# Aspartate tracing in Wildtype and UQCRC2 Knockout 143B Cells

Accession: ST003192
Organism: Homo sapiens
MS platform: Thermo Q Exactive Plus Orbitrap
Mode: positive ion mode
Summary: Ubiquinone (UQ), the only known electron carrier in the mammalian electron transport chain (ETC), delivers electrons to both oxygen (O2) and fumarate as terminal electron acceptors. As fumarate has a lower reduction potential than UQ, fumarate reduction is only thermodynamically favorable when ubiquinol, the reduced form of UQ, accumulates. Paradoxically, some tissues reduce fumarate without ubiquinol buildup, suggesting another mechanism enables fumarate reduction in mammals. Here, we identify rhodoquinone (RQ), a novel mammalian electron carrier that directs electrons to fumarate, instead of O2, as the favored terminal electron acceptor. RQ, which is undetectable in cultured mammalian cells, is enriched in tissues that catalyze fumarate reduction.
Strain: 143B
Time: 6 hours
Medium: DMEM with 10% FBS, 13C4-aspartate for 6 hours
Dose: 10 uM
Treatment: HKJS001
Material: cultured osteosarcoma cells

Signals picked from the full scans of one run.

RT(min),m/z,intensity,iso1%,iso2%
2.21,573.237,1.2e5,-,-
2.21,174.149,1.0e5,-,-
2.21,183.101,7.4e4,-,-
2.21,136.076,7.0e4,-,-
2.21,170.154,6.5e4,-,-
2.21,218.211,4.7e4,-,-
2.21,184.133,4.3e4,-,-
2.21,216.123,3.3e4,-,-
2.23,212.105,7.0e4,-,-
2.23,335.279,5.3e4,-,-
2.23,227.128,4.5e4,-,-
2.23,210.112,4.5e4,-,-
2.23,204.138,4.4e4,-,-
2.23,144.102,4.4e4,-,-
2.23,394.189,4.1e4,-,-
2.23,251.070,4.0e4,-,-
2.23,242.175,3.9e4,-,-
2.26,228.123,1.1e5,-,-
2.26,227.175,7.0e4,-,-
2.26,212.128,5.0e4,-,-
2.26,206.154,3.4e4,-,-
2.28,267.145,1.2e5,-,-
2.28,212.084,1.1e5,-,-
2.28,212.081,5.2e4,-,-
2.28,151.112,4.3e4,-,-
2.28,210.028,3.2e4,-,-
2.28,179.107,3.1e4,-,-
2.31,209.066,1.1e5,-,-
2.31,429.278,6.1e4,-,-
2.31,168.102,5.7e4,-,-
2.31,157.097,4.5e4,-,-
2.31,134.117,4.0e4,-,-
2.31,230.139,3.7e4,-,-
2.33,270.214,4.4e4,-,-
2.35,214.159,3.5e4,-,-
2.38,233.194,4.8e4,-,-
2.38,124.039,3.9e4,-,-
2.38,125.038,3.0e4,-,-
2.40,160.076,1.0e5,-,-
2.43,194.081,9.1e4,-,-
2.43,129.066,3.5e4,-,-
2.43,517.429,2.9e4,-,-
2.45,544.457,7.8e4,-,-
2.45,152.100,5.1e4,-,-
2.45,220.169,4.4e4,-,-
2.45,822.752,4.1e4,-,-
2.45,104.037,4.1e4,-,-
2.45,217.107,4.0e4,-,-
2.45,126.066,3.9e4,-,-
2.45,213.112,3.4e4,-,-
2.45,165.091,3.2e4,-,-
2.45,902.813,3.0e4,-,-
2.48,76.076,4.2e4,-,-
2.48,178.159,3.7e4,-,-
2.50,143.118,2.1e5,-,-
2.50,182.190,1.9e5,-,-
2.50,170.165,1.9e5,-,-
2.50,258.196,1.6e5,-,-
2.50,129.139,1.6e5,-,-
2.50,191.085,1.5e5,-,-
2.50,101.108,1.5e5,-,-
2.50,197.165,1.4e5,-,-
2.50,256.169,1.4e5,-,-
2.50,245.164,1.4e5,-,-
2.50,141.138,1.4e5,-,-
2.50,137.107,1.3e5,-,-
2.50,352.182,1.2e5,-,-
2.50,200.143,1.2e5,-,-
2.50,242.284,1.1e5,-,-
2.50,198.128,1.1e5,-,-
2.50,167.154,8.7e4,-,-
2.50,192.138,8.1e4,-,-
2.50,231.149,7.9e4,-,-
2.50,105.954,4.8e4,-,-
2.50,173.156,4.6e4,-,-
2.50,384.221,3.9e4,-,-
2.50,187.107,3.8e4,-,-
2.50,148.076,3.6e4,-,-
2.52,237.196,6.3e4,-,-
2.52,202.122,4.3e4,-,-
2.52,141.983,3.4e4,-,-
2.55,212.104,7.6e4,-,-
2.55,159.157,4.0e4,-,-
2.55,214.180,3.2e4,-,-
2.57,162.058,6.6e4,-,-
2.57,130.050,3.4e4,-,-
2.60,235.205,4.0e4,-,-
2.60,141.102,3.9e4,-,-
2.60,222.149,3.9e4,-,-
2.60,125.096,3.3e4,-,-
2.60,176.093,2.7e4,-,-
2.62,171.142,5.5e4,-,-
2.62,850.783,4.2e4,-,-
2.62,206.190,3.6e4,-,-
2.62,804.487,3.1e4,-,-
2.62,848.768,2.8e4,-,-
2.65,127.112,3.7e4,-,-
2.65,268.139,3.2e4,-,-
2.65,159.149,2.9e4,-,-
2.67,171.143,6.3e4,-,-
